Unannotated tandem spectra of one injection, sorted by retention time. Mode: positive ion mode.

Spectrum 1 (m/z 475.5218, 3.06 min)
417.2667 230
335.6862 211
326.6711 196
321.1766 185
292.1692 272
275.1398 188
254.0996 211
235.1445 207
231.1709 219
225.1555 213
216.0947 299
187.1405 223
187.1079 196
185.1278 266
185.0942 183
183.1570 183
169.0765 179
159.0819 228
157.0586 261
136.0751 529
129.1014 999
110.0708 432

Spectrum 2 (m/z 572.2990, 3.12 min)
507.2615 430
464.7145 569
457.2188 284
456.7337 304
456.6940 500
443.2365 476
442.2177 360
406.2146 437
387.2021 288
384.2217 324
355.1529 298
337.6851 661
332.1530 328
324.1126 288
268.1200 301
245.0762 288
231.0942 999
230.1466 394
203.1010 870
185.1673 321
141.0770 440
129.1044 404

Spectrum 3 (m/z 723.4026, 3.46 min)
721.3806 150
716.8117 148
715.3807 194
647.6775 255
612.5439 153
610.3319 141
559.8351 148
528.2902 224
510.2871 150
490.2134 155
460.2284 201
429.2711 150
415.2137 305
398.1619 342
397.2166 151
328.2226 264
302.1365 262
245.1800 173
227.1745 550
199.1806 999
159.1058 139
86.0966 397

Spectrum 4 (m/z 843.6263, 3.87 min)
843.6305 433
841.4814 89
841.4348 95
840.3601 91
834.1777 90
822.4890 155
795.8499 82
757.9909 78
752.3968 81
726.3864 72
620.2284 70
601.8261 75
455.1986 111
427.1788 73
383.6610 73
306.1436 72
280.7855 70
230.1569 94
229.1538 999
229.1134 70
159.0807 85
116.9264 87

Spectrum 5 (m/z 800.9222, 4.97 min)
718.1802 149
703.0667 121
594.5865 149
554.2892 138
486.2383 243
478.1799 145
459.2378 126
382.1395 177
373.1789 145
309.2052 130
298.1444 130
231.1490 121
230.1739 124
230.1523 136
229.1524 999
171.1198 124
170.1356 136
157.0937 124
135.0094 128
130.0481 136
124.0435 119
119.0447 160

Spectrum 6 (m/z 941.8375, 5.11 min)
931.4766 782
845.1113 753
815.7644 695
795.0430 912
792.7856 883
763.5182 680
685.2752 796
593.2980 782
591.0389 796
588.8613 724
578.8079 898
417.1679 782
322.1352 767
302.1326 680
284.2205 999
284.1903 782
243.1394 811
233.0845 883
228.1367 753
203.0506 680
145.0478 709
104.1024 666

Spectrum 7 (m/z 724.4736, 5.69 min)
671.4143 121
664.4835 138
560.3006 133
506.6158 138
495.0667 131
453.1509 138
449.3039 119
440.3275 121
439.2062 224
438.1968 658
437.1935 999
354.8483 128
318.1689 121
284.2906 124
261.1609 114
255.8520 182
244.1383 119
214.9326 154
211.0335 114
176.0646 135
135.0035 121
86.0974 133

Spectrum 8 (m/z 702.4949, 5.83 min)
685.3049 78
636.3115 77
600.8258 74
531.2944 73
443.2225 82
384.9269 77
300.1759 78
289.2923 185
288.2889 999
286.2881 85
276.1177 76
252.9442 78
230.1463 76
227.1254 88
222.1083 90
204.1025 86
184.0730 161
169.1592 95
158.0641 77
151.8360 72
143.9221 79
135.0019 88

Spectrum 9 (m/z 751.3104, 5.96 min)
520.8855 51
469.2623 52
439.1926 71
438.1963 146
437.2489 129
437.1909 999
413.2706 54
411.2968 67
359.0284 50
337.1074 100
323.1454 59
275.1609 54
245.1612 53
218.9233 50
215.1454 56
203.0839 52
172.0649 52
135.0047 59
122.9323 51
115.0850 55
102.0699 85
68.9695 58

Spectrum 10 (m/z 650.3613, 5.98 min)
572.9537 118
560.8134 115
514.1020 124
507.1035 146
473.6908 111
438.1933 298
437.1868 999
300.1762 139
276.1841 118
266.1672 113
265.1552 220
253.1183 115
236.9148 183
215.1337 133
195.0879 159
193.0414 111
187.1433 109
140.1411 155
120.0798 409
118.0835 124
117.8848 109
87.0537 141

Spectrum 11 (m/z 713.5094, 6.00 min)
620.6835 82
587.9539 78
575.4069 99
537.1808 88
523.0609 79
438.1924 96
437.1914 147
300.3060 340
299.3452 83
299.3047 999
298.3020 92
282.2776 271
280.2699 82
258.0922 103
190.8464 108
173.0494 78
172.1483 78
146.9789 79
136.0716 170
119.0836 145
112.9749 93
94.0420 79

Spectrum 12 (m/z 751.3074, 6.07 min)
447.1940 47
439.1885 72
438.1935 257
437.1910 999
341.1463 63
339.1884 54
338.1107 45
296.1601 50
295.1142 97
285.1325 47
283.1287 113
267.1167 88
249.1580 54
232.1595 46
209.0973 45
187.1415 86
183.1514 44
137.0787 48
136.0751 49
119.0823 47
110.0654 44
102.0819 44

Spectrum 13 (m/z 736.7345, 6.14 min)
718.3830 153
669.3819 155
556.2784 173
518.2956 160
438.1949 184
437.1914 678
427.2325 153
403.1968 282
386.1898 189
385.9113 168
326.3258 194
325.3199 999
321.0907 155
319.2940 155
314.1412 160
311.1940 150
287.1538 150
274.7887 153
271.9850 179
269.1219 254
161.0878 305
102.0579 197

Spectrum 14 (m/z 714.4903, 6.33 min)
606.8696 128
592.0540 152
550.1363 128
538.2830 138
449.9870 130
437.2103 216
416.8997 140
312.8548 135
301.2927 161
300.2924 337
283.2820 460
282.2766 999
265.1695 185
252.2783 142
238.2478 130
234.0992 121
215.1193 133
184.0821 119
148.9886 140
134.9978 145
129.1045 142
109.1061 147

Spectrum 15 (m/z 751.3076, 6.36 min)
688.4062 79
653.2175 63
535.1606 65
451.2024 92
450.1854 74
439.2000 77
438.3819 71
438.2003 145
437.1913 999
409.2355 74
338.2990 216
338.1254 72
338.0938 67
337.1027 386
319.6886 67
305.0977 67
263.8924 62
252.9383 62
217.0539 63
208.1127 62
159.1008 75
124.1100 67

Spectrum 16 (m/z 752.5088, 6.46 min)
744.9554 125
625.4025 110
566.3115 123
493.2019 121
451.2148 191
438.1949 310
437.1909 999
434.3369 117
365.2970 117
363.2852 240
361.2686 127
340.3720 127
339.2993 282
338.3615 114
338.2991 549
337.1020 536
314.7739 117
288.1346 153
250.1887 119
208.1354 115
184.0668 114
85.0841 119

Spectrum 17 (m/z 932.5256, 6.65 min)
927.2517 83
653.8116 82
520.3271 82
519.3188 341
518.3206 751
498.2595 76
498.2211 75
478.2821 95
477.2805 287
476.3457 73
476.2725 999
460.2626 71
459.2455 321
434.2376 67
433.2314 97
416.2160 76
313.2627 87
219.0852 89
215.1367 95
211.1490 71
146.9863 81
104.1071 121

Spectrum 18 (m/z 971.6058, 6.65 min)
845.3934 114
661.0138 67
525.7515 66
520.3273 114
519.3201 333
518.3211 999
517.1614 76
500.2599 114
498.2523 197
496.3459 78
496.3320 89
459.2505 133
455.2964 86
454.2955 154
386.2000 84
327.3436 66
306.8918 74
270.1584 68
184.0712 138
152.0102 81
110.0675 82
104.1064 67

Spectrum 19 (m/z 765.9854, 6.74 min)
763.4730 78
627.5047 83
599.4532 78
577.5272 77
545.3351 123
544.3298 107
520.3203 207
519.3201 392
518.3900 131
518.3188 999
496.3371 206
477.0411 89
464.0658 86
459.2400 151
458.8559 98
444.1105 81
436.2362 77
319.6740 78
246.1862 71
229.1641 95
184.0707 139
104.1071 288

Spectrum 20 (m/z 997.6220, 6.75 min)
993.7015 70
993.6516 103
992.6832 154
599.4479 90
545.3386 85
544.3450 139
530.3925 65
522.3513 206
519.3208 293
518.3983 112
518.3209 999
502.2890 85
498.3437 172
497.3423 144
496.3378 346
494.7745 69
459.2454 119
425.2248 74
339.2798 71
186.0787 68
184.0720 112
104.1063 254

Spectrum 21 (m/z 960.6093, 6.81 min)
545.3392 38
544.3377 68
525.2765 37
524.2684 68
523.3624 87
522.3555 321
518.3270 48
504.3337 44
496.3364 37
482.3163 45
481.3092 386
480.3066 999
479.8152 36
463.2988 58
462.2975 215
459.2383 41
438.3026 54
419.2608 39
340.2914 114
339.2880 303
216.0627 61
184.0735 239

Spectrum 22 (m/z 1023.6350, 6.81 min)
728.5195 53
581.2631 51
568.2477 49
547.3508 54
546.3523 90
546.2875 60
545.3349 199
544.3358 999
522.3464 114
519.3258 70
518.3323 51
502.2858 109
498.3434 62
486.2552 49
485.2624 126
481.2969 79
419.2690 58
399.1715 49
340.2948 47
243.1544 97
184.0737 105
104.1066 78

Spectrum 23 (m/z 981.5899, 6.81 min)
546.3317 92
546.2651 80
545.3356 117
544.3325 275
524.2744 165
522.3557 169
518.3229 83
507.2869 102
504.3495 87
504.2991 83
503.2941 214
502.2919 999
498.3454 100
497.3402 115
496.3369 174
486.2568 67
485.2695 115
462.2945 76
459.2460 177
184.1017 64
184.0741 86
104.1075 104

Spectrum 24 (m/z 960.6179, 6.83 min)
925.1708 74
544.3348 72
525.2789 174
524.3576 74
524.2708 287
523.3575 423
522.3522 876
504.3475 85
503.2956 98
502.3001 151
482.3540 107
482.3190 109
481.3102 414
480.3077 999
463.3033 88
462.2989 153
438.2965 180
419.2564 116
341.2957 80
339.2893 328
308.3013 81
184.0738 773

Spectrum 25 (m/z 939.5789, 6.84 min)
545.3339 83
544.3392 84
524.2704 76
507.2696 77
504.3398 99
504.2992 72
503.2957 178
502.2886 999
498.3348 100
480.3065 111
470.4001 85
461.2870 87
460.2745 379
459.2446 167
459.0055 74
418.2932 72
417.2389 70
382.0352 66
379.1846 77
269.1629 67
138.0499 67
104.1019 66

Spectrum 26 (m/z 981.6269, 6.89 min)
893.4366 64
829.4105 63
723.5386 66
546.3331 97
545.3373 274
544.3342 999
543.5768 63
524.7356 63
522.3517 146
505.3398 84
504.3419 221
502.3226 117
502.2887 82
500.2376 69
496.5186 63
485.2576 84
484.3243 70
459.2609 77
445.2679 115
370.8615 66
106.1159 65
104.1072 142

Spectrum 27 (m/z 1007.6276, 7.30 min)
531.1813 75
528.2832 116
527.2968 176
526.2894 999
525.3716 157
524.3667 335
510.3148 76
505.3153 74
505.2972 78
504.3086 469
483.3266 378
482.3226 769
465.3255 120
465.2284 125
464.3134 116
342.3048 83
341.3016 311
310.3181 76
284.1100 77
185.0826 86
184.0719 120
86.0939 75

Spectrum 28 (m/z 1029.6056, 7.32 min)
969.5208 225
795.6583 150
549.2905 238
548.4943 155
548.2911 611
546.3624 177
528.3018 163
527.3473 153
527.3073 257
526.2903 986
516.3535 153
506.3080 171
504.3038 999
498.2695 147
461.2658 187
443.2494 198
437.8487 174
405.2313 161
341.3051 177
307.2643 158
176.0724 145
86.0992 198

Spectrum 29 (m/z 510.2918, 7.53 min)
510.2902 699
507.3855 146
467.2458 296
452.2507 121
450.2417 450
449.3205 150
449.2389 999
436.1740 132
341.3077 121
292.2830 130
243.1204 137
243.0181 130
240.1010 157
232.0897 137
229.0139 135
187.9409 132
184.0775 123
167.9812 304
130.0931 119
124.9370 395
97.1027 121
89.0590 135

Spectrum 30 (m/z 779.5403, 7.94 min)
634.2535 35
607.5620 39
605.6510 36
605.5524 45
584.4171 36
404.2859 45
403.2679 121
402.2728 296
401.3408 53
401.2646 999
400.2372 38
400.0583 50
354.2238 40
350.6929 36
332.9497 36
292.9635 45
260.9266 43
184.0735 370
176.0647 37
167.0615 39
151.0388 34
124.9960 36

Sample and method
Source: Homo sapiens
Instrument: maXis
Sample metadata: method: C18 reversed-phase, positive ESI, maXis qTOF; material: sputum
Data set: Cross Sectional CF Sputum Samples
Repository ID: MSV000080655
